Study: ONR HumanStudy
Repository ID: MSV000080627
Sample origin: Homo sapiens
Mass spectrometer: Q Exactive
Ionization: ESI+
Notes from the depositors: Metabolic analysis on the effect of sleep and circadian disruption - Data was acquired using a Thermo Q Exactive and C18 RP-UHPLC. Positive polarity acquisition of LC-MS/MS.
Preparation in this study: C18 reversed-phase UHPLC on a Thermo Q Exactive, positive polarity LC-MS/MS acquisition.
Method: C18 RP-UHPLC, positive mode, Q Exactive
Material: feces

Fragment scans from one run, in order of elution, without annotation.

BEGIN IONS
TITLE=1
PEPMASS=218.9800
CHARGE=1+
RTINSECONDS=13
218.9834 100
214.9795 1
208.9636 1
202.9701 2
201.9740 4
200.9729 11
196.9672 1
194.9704 1
192.9864 2
191.9896 5
190.9887 17
182.9619 1
172.9780 1
162.9935 2
153.0094 1
142.1227 1
134.9988 2
102.9702 1
84.9596 7
84.0808 1
END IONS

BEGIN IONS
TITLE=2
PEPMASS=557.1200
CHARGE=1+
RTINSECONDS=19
437.0778 6
366.1093 16
365.1051 100
305.0763 7
275.9961 5
275.0238 11
246.0525 5
245.0500 21
227.0401 8
215.0166 6
187.0450 6
185.0293 6
173.0296 5
169.0345 6
155.0187 6
85.0283 5
END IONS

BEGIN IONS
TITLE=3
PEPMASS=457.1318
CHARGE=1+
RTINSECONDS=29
252.1803 28
157.0508 30
127.0398 39
120.0815 27
99.0448 56
97.0288 55
85.0289 100
81.0341 32
76.9014 26
END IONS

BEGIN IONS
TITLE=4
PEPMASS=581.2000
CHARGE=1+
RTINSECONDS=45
304.0880 22
303.0849 100
151.0392 20
147.0778 5
END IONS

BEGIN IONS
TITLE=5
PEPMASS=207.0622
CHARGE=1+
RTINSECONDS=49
207.0625 58
203.9384 54
185.9281 22
184.9693 100
178.0527 11
174.9873 14
162.0088 4
149.0975 10
149.0609 10
143.9967 25
125.9871 9
120.0820 13
118.0470 8
115.0403 12
102.9713 14
84.9596 53
END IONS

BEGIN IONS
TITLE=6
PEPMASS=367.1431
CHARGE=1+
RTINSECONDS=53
343.8832 4
314.8810 4
258.1136 12
247.1079 11
230.0842 24
229.1001 14
207.0656 27
202.0880 7
188.0724 20
184.0771 6
183.0990 100
170.0607 8
156.0826 16
144.0816 13
END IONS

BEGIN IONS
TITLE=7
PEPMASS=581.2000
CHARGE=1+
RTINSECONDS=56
304.0883 21
303.0852 100
151.0389 21
147.0780 7
139.0409 7
123.0456 7
END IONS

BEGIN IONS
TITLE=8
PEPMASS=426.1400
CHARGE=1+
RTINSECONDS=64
294.0989 9
293.0912 28
292.0889 13
291.0854 13
265.1049 6
167.0614 8
166.0603 11
165.0546 19
147.0457 11
141.0435 33
140.0423 46
139.0390 100
133.0664 6
125.0507 11
124.0473 24
123.0439 54
END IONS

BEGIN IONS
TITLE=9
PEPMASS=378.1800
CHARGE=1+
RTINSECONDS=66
200.1031 9
199.0965 52
182.0893 15
181.0860 100
137.0613 10
121.0657 7
END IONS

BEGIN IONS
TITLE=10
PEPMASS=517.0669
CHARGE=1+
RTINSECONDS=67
476.0394 6
362.0149 13
345.0018 25
343.9973 100
343.9592 5
338.0136 5
334.0198 5
325.0060 6
316.0074 4
314.9941 8
277.9865 7
266.9967 5
265.9863 15
264.9785 11
252.9827 4
237.9593 5
139.0406 5
END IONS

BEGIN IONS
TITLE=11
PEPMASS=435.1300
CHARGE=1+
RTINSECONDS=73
351.8184 4
304.0944 20
303.0855 100
285.0790 6
239.0951 22
207.0668 5
193.0511 6
181.0516 6
165.0568 19
163.0404 4
151.0391 46
147.0453 4
146.8936 4
139.0408 22
123.0454 34
89.0602 5
END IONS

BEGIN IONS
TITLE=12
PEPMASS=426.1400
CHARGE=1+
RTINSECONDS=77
344.0043 5
294.0937 7
293.0907 34
292.0887 16
291.0851 12
246.9965 4
209.0713 5
167.0623 9
166.0580 14
165.0546 20
148.0474 7
147.0441 14
142.0486 5
141.0437 33
140.0424 54
139.0390 100
125.0505 11
124.0475 27
123.0440 53
END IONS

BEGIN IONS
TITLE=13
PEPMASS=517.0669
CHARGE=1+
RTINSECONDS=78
494.0537 4
476.0399 8
363.0128 6
362.0078 14
345.0021 29
343.9973 100
343.9586 4
338.0082 5
334.0117 7
324.9993 8
316.0013 7
314.9939 7
277.9862 6
266.9938 5
265.9861 13
264.9787 10
252.9790 5
237.9559 6
223.9764 4
210.9686 6
123.0441 4
END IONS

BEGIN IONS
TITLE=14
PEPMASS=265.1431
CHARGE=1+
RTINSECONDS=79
265.1467 93
247.1322 64
229.1218 43
211.1139 30
205.0886 29
203.1063 59
201.1277 56
187.1117 55
175.1116 50
175.0752 100
173.1347 31
173.0964 39
173.0621 27
165.0911 51
161.0958 53
159.1188 41
159.0806 46
157.1025 26
147.0809 54
145.1028 38
139.0408 29
137.0981 27
135.0803 98
131.0872 28
123.0816 28
121.0646 47
119.0854 56
111.0440 46
109.0657 34
105.0699 42
97.0292 27
95.0854 37
95.0491 57
93.0698 36
81.0706 31
69.0337 61
END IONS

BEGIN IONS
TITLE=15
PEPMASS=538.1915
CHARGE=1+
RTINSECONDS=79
304.0885 19
303.0911 100
151.0412 16
139.0411 8
123.0459 9
END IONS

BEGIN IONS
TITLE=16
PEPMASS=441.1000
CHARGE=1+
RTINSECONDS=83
323.3095 11
290.0771 18
223.0959 11
206.0585 17
173.0207 100
167.1383 12
139.0405 74
123.0453 15
97.0372 9
78.9429 10
END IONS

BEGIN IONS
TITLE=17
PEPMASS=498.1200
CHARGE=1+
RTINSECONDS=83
379.0829 70
378.0831 35
344.8667 8
338.0852 7
337.0782 39
293.0830 56
276.1819 7
275.0755 36
273.0449 15
272.0532 34
255.0350 100
245.1882 8
244.0414 8
226.0306 12
218.1297 7
214.1913 7
142.8558 6
138.9620 8
137.0608 25
97.0292 7
END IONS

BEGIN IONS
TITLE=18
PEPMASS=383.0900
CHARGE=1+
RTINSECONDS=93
331.1215 17
329.1064 72
329.0701 15
320.1248 15
319.1168 83
301.1071 100
273.1156 16
270.0855 14
269.0840 51
259.0999 22
257.1190 31
255.1035 42
253.0876 13
249.1144 24
243.1039 20
242.0964 22
239.1096 16
232.8459 13
231.1035 23
231.0673 16
225.0939 70
219.1031 18
218.0969 20
211.0636 14
210.0688 13
201.0924 32
197.0989 70
195.0828 17
193.0878 23
182.0748 19
181.0511 11
167.0722 16
97.0292 16
END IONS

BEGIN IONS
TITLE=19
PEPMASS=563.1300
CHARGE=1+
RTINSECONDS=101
535.1434 11
518.1273 29
517.1235 100
445.1108 10
427.0892 23
403.0916 37
385.0864 12
351.0627 6
313.0589 26
303.0906 14
301.0608 9
295.0484 23
287.0474 12
283.0521 13
280.0805 30
280.0296 14
259.0517 10
249.1156 12
237.0276 46
219.0174 53
203.0258 13
201.0070 19
189.0069 23
185.0122 31
177.0072 35
170.9967 18
167.0724 14
163.0390 23
161.0119 20
158.9963 54
151.0390 24
143.0016 22
130.0517 29
116.9871 17
98.9752 24
56.9655 6
END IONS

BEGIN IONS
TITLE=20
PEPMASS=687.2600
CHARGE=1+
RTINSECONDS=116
411.2023 7
410.1864 21
409.1832 100
409.1331 6
301.0734 12
END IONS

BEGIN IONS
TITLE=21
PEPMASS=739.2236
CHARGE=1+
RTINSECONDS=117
462.1457 27
461.1417 100
461.0789 4
431.1306 7
302.0799 4
301.0722 23
205.0472 8
END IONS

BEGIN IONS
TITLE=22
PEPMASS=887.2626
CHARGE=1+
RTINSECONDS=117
610.1801 40
609.1790 100
365.0887 4
267.0876 15
205.0475 27
END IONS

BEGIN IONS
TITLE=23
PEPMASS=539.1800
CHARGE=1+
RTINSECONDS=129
539.1842 100
477.1821 5
409.0981 1
348.1581 4
347.1485 14
329.1428 3
329.0831 9
301.1107 4
273.1147 2
249.1156 10
235.0960 2
234.0888 4
233.0796 2
232.0716 6
193.0870 2
185.0448 5
181.0860 8
181.0498 6
176.0418 2
175.0753 11
175.0366 33
167.0703 9
163.0771 2
151.0404 1
123.0453 5
85.0293 1
END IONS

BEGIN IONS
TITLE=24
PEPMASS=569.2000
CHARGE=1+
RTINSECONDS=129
569.1987 13
220.1047 7
219.1014 100
189.0908 9
181.0520 10
175.0364 12
END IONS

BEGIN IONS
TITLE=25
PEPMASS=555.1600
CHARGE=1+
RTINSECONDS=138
327.1258 5
249.1158 5
219.1015 19
199.0634 5
182.0554 8
181.0495 100
167.0726 5
155.0722 5
151.0387 13
137.0616 6
85.0293 5
END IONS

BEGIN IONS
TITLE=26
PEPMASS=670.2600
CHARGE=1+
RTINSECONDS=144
275.1120 15
265.0704 8
257.1014 6
247.0601 4
223.0640 6
205.0472 7
199.0606 6
191.0917 5
181.0496 10
157.0497 6
146.0892 9
145.0859 100
131.0704 6
127.0770 17
118.0877 10
113.0609 5
85.0286 4
71.0494 11
END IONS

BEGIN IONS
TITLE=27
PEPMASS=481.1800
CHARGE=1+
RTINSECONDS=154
447.3547 6
350.0511 8
297.1161 10
285.1163 7
265.0889 6
251.9964 7
234.9927 8
193.0887 7
181.0495 95
169.9670 5
167.0703 21
152.0442 7
151.0390 64
141.0549 26
138.0647 7
137.0599 100
137.0251 9
85.0290 6
END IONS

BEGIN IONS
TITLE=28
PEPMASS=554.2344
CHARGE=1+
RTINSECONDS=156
447.3559 4
422.1926 9
250.1151 11
249.1119 61
224.1045 10
223.0995 4
219.1015 11
193.0866 6
187.0756 12
183.0680 4
181.0859 17
181.0498 13
169.0815 11
168.0781 100
167.0703 65
163.0759 5
161.0598 5
153.0548 9
151.0410 5
137.0601 8
107.0491 7
73.0286 7
END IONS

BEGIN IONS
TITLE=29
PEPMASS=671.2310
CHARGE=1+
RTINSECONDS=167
671.2336 12
218.0580 5
206.0506 9
205.0470 100
181.0492 16
151.0390 15
137.0612 7
END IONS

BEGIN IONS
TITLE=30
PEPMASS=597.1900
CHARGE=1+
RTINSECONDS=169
597.1948 16
447.3546 8
419.1703 18
401.1584 28
395.1386 7
252.0989 9
251.0912 53
219.0649 23
205.0888 13
205.0501 8
193.0888 14
185.0808 20
181.0497 27
178.0605 10
177.0545 100
175.0394 8
167.0700 53
161.0600 14
153.0563 9
151.0399 5
145.0284 20
137.0611 5
89.0602 4
END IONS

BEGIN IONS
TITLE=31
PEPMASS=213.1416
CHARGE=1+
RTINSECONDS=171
213.1417 100
198.1127 2
197.1105 8
196.1334 3
195.1312 18
179.0993 6
150.0629 3
147.0222 2
146.0428 2
145.0427 29
131.0272 5
129.0478 19
106.0369 1
88.0756 1
END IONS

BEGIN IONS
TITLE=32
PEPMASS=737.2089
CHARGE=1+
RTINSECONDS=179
428.1402 9
427.1361 35
334.0652 13
333.0620 100
333.0250 5
311.0809 9
230.0582 5
181.0518 5
151.0409 5
END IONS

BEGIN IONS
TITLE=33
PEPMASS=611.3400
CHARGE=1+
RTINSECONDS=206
611.3394 16
447.3544 9
415.2372 8
303.1743 13
299.1685 13
245.1399 8
227.1310 10
184.0748 5
181.0518 11
167.0724 11
133.0660 4
108.0536 16
107.0490 100
85.0290 4
END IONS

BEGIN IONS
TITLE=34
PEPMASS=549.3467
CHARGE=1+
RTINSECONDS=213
549.3474 30
426.2708 6
425.2656 14
424.2591 9
301.1860 25
300.1818 100
299.1743 40
END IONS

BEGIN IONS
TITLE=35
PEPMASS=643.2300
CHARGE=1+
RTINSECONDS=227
447.3512 4
417.1620 17
385.1324 4
263.0948 13
235.0988 6
233.0835 11
225.0777 5
219.1029 6
209.0821 6
207.0674 7
205.0874 5
192.0755 6
191.0703 82
182.0550 7
181.0494 100
173.0607 9
168.0758 11
167.0702 70
165.0552 4
163.0765 7
161.0615 4
153.0565 5
137.0616 13
131.0505 14
123.0814 5
107.0503 6
99.0443 4
END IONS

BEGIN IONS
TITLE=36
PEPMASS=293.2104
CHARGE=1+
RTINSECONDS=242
277.2209 25
275.2039 29
223.1364 24
209.1204 22
177.1297 19
165.1295 21
163.1136 40
153.0931 20
151.1117 43
149.0962 44
145.1015 27
137.0978 18
135.1183 18
133.1027 25
125.0960 27
125.0610 17
123.0804 37
121.1025 19
119.0870 31
111.0816 18
109.1024 34
109.0658 20
107.0857 39
107.0502 21
105.0712 21
99.0813 27
95.0854 33
95.0490 100
93.0698 52
91.0551 20
83.0863 20
81.0699 48
79.0550 22
71.0856 31
67.0545 32
55.0546 27
END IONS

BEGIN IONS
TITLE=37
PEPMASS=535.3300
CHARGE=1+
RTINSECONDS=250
535.3312 100
447.3526 9
419.2460 7
393.2307 9
335.1869 11
333.2087 9
309.1718 20
299.0643 11
291.1581 11
227.1295 11
189.1139 8
184.0757 7
165.0924 7
153.0922 9
151.1129 7
149.0975 8
145.1024 6
143.1085 9
137.0609 17
135.0816 11
133.1020 7
125.0975 22
123.0817 8
123.0434 11
119.0863 11
109.1026 10
109.0658 9
107.0861 16
99.0447 11
97.0658 7
95.0863 11
89.0605 9
83.0864 7
83.0497 7
73.0292 7
59.0500 22
END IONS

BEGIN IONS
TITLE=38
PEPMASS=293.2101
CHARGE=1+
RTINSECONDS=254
293.2144 74
277.2157 66
276.2062 34
275.1987 100
209.1168 57
159.1190 29
155.1088 39
153.0930 49
151.1137 35
149.0967 42
147.1187 33
145.1024 25
137.0979 25
135.1179 25
133.1029 38
131.0869 28
127.1131 40
125.0959 44
123.0816 32
121.1026 40
119.0869 30
109.1010 49
109.0660 33
107.0856 70
99.0811 31
99.0440 42
97.1019 32
95.0853 65
95.0499 33
93.0698 46
85.0656 26
83.0863 28
81.0700 56
71.0863 31
69.0707 28
67.0545 52
END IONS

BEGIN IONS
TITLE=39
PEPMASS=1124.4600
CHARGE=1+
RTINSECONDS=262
355.1200 4
201.0578 14
178.0604 12
177.0546 100
145.0285 30
137.0600 25
END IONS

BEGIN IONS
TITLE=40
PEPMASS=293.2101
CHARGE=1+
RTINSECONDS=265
293.2143 100
277.2191 29
275.1996 66
223.1366 42
209.1195 15
177.1663 31
177.1288 14
163.1135 29
159.1183 29
151.1117 62
149.0973 42
145.1025 24
137.0977 30
135.1180 15
133.1027 32
125.0963 55
123.0818 44
121.1024 34
119.0869 28
111.0812 16
109.1022 39
107.0855 60
105.0709 29
99.0813 36
99.0448 28
97.0655 15
95.0856 60
95.0491 85
93.0707 38
81.0700 46
79.0549 28
71.0859 15
69.0707 30
67.0549 38
57.0706 26
55.0550 27
END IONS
